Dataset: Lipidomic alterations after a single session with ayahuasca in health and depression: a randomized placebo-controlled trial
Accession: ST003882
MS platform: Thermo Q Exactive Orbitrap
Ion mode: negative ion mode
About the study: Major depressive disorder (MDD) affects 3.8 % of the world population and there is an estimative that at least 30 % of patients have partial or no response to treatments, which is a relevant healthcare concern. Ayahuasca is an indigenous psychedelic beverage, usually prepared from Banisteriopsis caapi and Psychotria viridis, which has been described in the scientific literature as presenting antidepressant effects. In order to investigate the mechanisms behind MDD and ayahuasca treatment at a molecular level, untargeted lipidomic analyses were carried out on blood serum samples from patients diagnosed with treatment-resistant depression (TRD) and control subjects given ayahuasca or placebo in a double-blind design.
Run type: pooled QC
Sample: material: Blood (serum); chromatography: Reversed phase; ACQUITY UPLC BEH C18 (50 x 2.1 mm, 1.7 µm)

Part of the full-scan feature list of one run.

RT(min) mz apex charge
1.30 456.8429 7.9e4 -
1.37 406.9360 8.3e4 -
1.38 196.9943 2.4e5 -
1.38 270.9350 2.0e5 -
1.38 172.9653 1.1e5 -
1.38 203.0286 9.2e4 -
1.40 238.9939 1.8e5 -
1.40 402.9997 1.3e5 -
1.40 374.9198 1.0e5 -
1.40 449.1733 1.0e5 -
1.40 434.9408 7.3e4 -
1.41 320.9969 3.2e5 -
1.41 330.9016 2.1e5 -
1.41 412.9046 2.1e5 -
1.41 430.8607 1.7e5 -
1.41 142.9750 1.4e5 -
1.41 162.9398 1.3e5 -
1.41 147.0130 8.3e4 -
1.41 434.8862 7.9e4 -
1.42 200.1737 1.5e5 -
1.42 352.9379 1.5e5 -
1.43 178.0954 8.1e4 -
1.43 211.9312 7.7e4 -
1.45 125.9001 8.8e4 -
1.45 689.1760 8.8e4 -
1.45 225.1130 7.8e4 -
1.46 408.8788 1.1e5 -
1.46 172.9506 1.0e5 -
1.47 141.0113 4.0e5 -
1.47 146.9604 1.8e5 -
1.48 352.8835 8.4e4 -
1.49 144.0277 2.1e5 -
1.51 203.0232 8.6e4 -
1.51 299.1498 8.2e4 -
1.52 276.9685 8.0e4 -
1.53 385.1781 1.0e5 -
1.54 499.1713 3.4e5 1
1.54 431.1836 3.1e5 -
1.54 355.1677 1.2e5 -
1.56 225.1859 2.8e5 -
